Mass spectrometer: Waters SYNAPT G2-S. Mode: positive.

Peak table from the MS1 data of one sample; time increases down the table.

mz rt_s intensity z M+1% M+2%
198.939 1791 7.2e2 - - -
457.271 1792 8.8e2 - - -
394.351 1793 6.6e2 - - -
515.477 1793 8.9e2 - - -
494.500 1793 8.4e2 - - -
493.504 1793 6.0e2 - - -
277.216 1795 1.1e3 - - -
519.513 1795 6.5e2 1 49 -
814.683 1795 8.5e2 - - -
816.690 1795 7.1e2 - - -
687.562 1795 6.3e2 - - -
687.195 1796 7.8e2 - - -
217.105 1796 7.2e2 - - -
300.289 1796 6.2e2 - - -
604.600 1796 8.0e2 - - -
535.538 1796 7.8e2 - - -
711.608 1796 6.3e2 - - -
741.594 1797 8.6e2 - - -
711.621 1797 8.4e2 - - -
661.536 1797 7.5e2 - - -
329.317 1797 7.1e2 - - -
535.548 1797 6.7e2 - - -
813.691 1797 7.7e2 - - -
527.474 1798 6.1e2 - - -
687.201 1799 7.6e2 - - -
457.276 1799 7.2e2 - - -
515.482 1799 6.4e2 - - -
682.593 1800 7.3e2 - - -
519.518 1800 5.9e2 - - -
787.669 1801 8.7e2 - - -
442.298 1801 7.9e2 - - -
455.311 1801 6.4e2 - - -
695.533 1802 1.1e3 - - -
457.267 1802 9.2e2 - - -
506.501 1802 6.3e2 - - -
813.670 1803 8.2e2 - - -
687.555 1803 8.0e2 - - -
816.689 1804 9.4e2 - - -
687.568 1804 7.2e2 - - -
656.577 1804 1.3e3 - - -
787.659 1805 9.9e2 - - -
343.293 1805 5.9e2 - - -
286.310 1805 8.0e2 - - -
630.614 1805 6.0e2 - - -
465.496 1806 8.6e2 - - -
692.580 1806 8.5e2 - - -
343.295 1806 7.9e2 - - -
712.502 1806 6.7e2 - - -
466.507 1806 6.2e2 - - -
802.682 1809 9.6e2 - - -
487.482 1809 6.2e2 - - -
394.346 1809 7.8e2 - - -
604.601 1809 7.1e2 - - -
469.324 1809 6.0e2 - - -
673.554 1809 8.7e2 - - -
657.580 1809 6.8e2 - - -
493.532 1810 1.1e3 1 49 -
531.511 1810 8.4e2 - - -
657.591 1810 6.3e2 - - -
505.500 1810 1.2e3 - - -
816.688 1810 7.9e2 - - -
685.551 1810 7.8e2 - - -
612.174 1810 9.6e2 - - -
663.461 1810 6.2e2 - - -
171.138 1810 7.2e2 - - -
164.043 1811 6.5e2 - - -
713.510 1812 8.0e2 - - -
673.544 1812 6.4e2 - - -
371.064 1812 7.2e2 - - -
173.080 1813 8.4e2 - - -
710.618 1813 6.7e2 - - -
527.480 1813 7.4e2 - - -
240.269 1813 7.2e2 - - -
519.512 1815 8.1e2 1 37 -
301.288 1816 1.1e3 - - -
673.552 1816 8.3e2 - - -
338.342 1816 7.4e2 - - -
686.211 1816 7.3e2 - - -
696.543 1817 7.2e2 - - -
813.668 1818 7.6e2 - - -
712.521 1818 7.6e2 - - -
458.471 1819 9.0e2 - - -
816.710 1820 8.7e2 - - -
494.499 1820 6.5e2 - - -
515.535 1820 5.9e2 - - -
612.189 1820 1.3e3 - - -
383.330 1820 1.3e3 - - -
455.310 1820 7.9e2 - - -
527.481 1821 6.4e2 - - -
710.597 1822 7.3e2 - - -
535.544 1822 6.7e2 - - -
613.175 1822 6.8e2 - - -
701.528 1823 7.4e2 - - -
787.666 1823 1.2e3 - - -
370.356 1823 1.1e3 - - -
442.299 1824 6.7e2 - - -
305.303 1824 7.8e2 - - -
480.520 1824 7.4e2 - - -
741.587 1824 6.3e2 - - -
469.330 1824 6.1e2 - - -
493.533 1824 1.2e3 - - -
687.560 1824 7.2e2 - - -
355.067 1825 8.6e2 - - -
464.356 1825 7.2e2 - - -
692.589 1825 1.1e3 - - -
692.580 1826 8.4e2 - - -
685.553 1826 1.2e3 - - -
527.476 1826 8.0e2 - - -
612.189 1827 8.7e2 - - -
604.596 1827 6.1e2 - - -
712.517 1827 1.1e3 - - -
217.107 1827 8.5e2 - - -
531.516 1827 7.3e2 - - -
682.599 1828 7.6e2 - - -
338.339 1828 6.9e2 - - -
613.173 1828 6.4e2 1 45 -
685.543 1829 7.9e2 1 62 -
506.498 1829 7.8e2 - - -
816.713 1830 7.9e2 - - -
661.534 1831 7.3e2 - - -
630.611 1832 6.1e2 - - -
514.528 1832 9.6e2 - - -
515.515 1832 6.5e2 - - -
787.675 1832 6.5e2 - - -
711.616 1832 6.3e2 - - -
802.673 1832 7.1e2 - - -
480.520 1833 6.9e2 - - -
787.656 1833 7.1e2 - - -
533.524 1834 8.3e2 - - -
695.542 1834 7.9e2 - - -
329.316 1834 7.6e2 - - -
300.290 1835 6.7e2 - - -
711.605 1835 6.5e2 - - -
493.537 1835 9.3e2 - - -
286.311 1835 8.0e2 - - -
401.236 1835 7.3e2 - - -
253.144 1835 6.0e2 - - -
286.307 1837 6.2e2 - - -
466.506 1837 7.4e2 - - -
814.682 1837 7.4e2 - - -
741.597 1837 5.9e2 - - -
787.665 1838 8.6e2 1 61 36
741.588 1838 6.7e2 1 55 -
451.483 1838 9.0e2 - - -
687.556 1838 8.5e2 - - -
682.591 1838 6.9e2 - - -
801.691 1838 8.6e2 - - -
515.540 1838 7.3e2 - - -
457.265 1838 7.1e2 - - -
663.450 1838 6.3e2 - - -
710.605 1839 1.2e3 - - -
455.312 1839 8.6e2 - - -
801.670 1839 8.7e2 - - -
514.540 1839 7.6e2 - - -
481.816 1839 7.4e2 - - -
661.539 1839 6.3e2 - - -
399.251 1839 5.9e2 - - -
630.614 1840 6.3e2 - - -
241.236 1841 1.1e3 - - -
815.712 1841 6.6e2 - - -
413.269 1842 6.9e2 - - -
685.548 1842 9.2e2 - - -
355.069 1842 1.1e3 - - -
371.063 1842 7.9e2 - - -
305.302 1842 7.2e2 - - -
361.365 1844 9.5e2 - - -
674.555 1844 6.2e2 1 54 -
537.164 1846 8.8e2 - - -
383.332 1847 7.8e2 - - -
237.080 1847 1.0e3 - - -
613.181 1847 8.6e2 1 47 -
458.473 1847 7.7e2 - - -
524.576 1847 6.3e2 - - -
692.591 1848 1.3e3 - - -
413.265 1848 9.4e2 - - -
536.170 1848 1.1e3 - - -
533.526 1848 7.7e2 - - -
501.502 1848 7.5e2 - - -
696.536 1848 7.3e2 - - -
494.503 1848 6.2e2 - - -
656.587 1849 1.0e3 - - -
217.106 1849 7.8e2 - - -
685.552 1849 9.6e2 - - -
801.694 1850 5.9e2 - - -
241.236 1851 9.9e2 - - -
657.582 1851 7.5e2 - - -
802.698 1851 7.5e2 - - -
713.510 1852 6.1e2 - - -
507.549 1853 8.7e2 - - -
817.702 1853 8.5e2 - - -
531.511 1853 7.5e2 - - -
272.258 1853 6.7e2 - - -
703.531 1853 6.7e2 - - -
214.917 1853 6.2e2 - - -
305.303 1853 8.5e2 - - -
383.334 1853 6.7e2 - - -
300.289 1853 6.0e2 - - -
802.667 1853 5.9e2 - - -
466.503 1854 8.7e2 - - -
367.336 1854 1.0e3 - - -
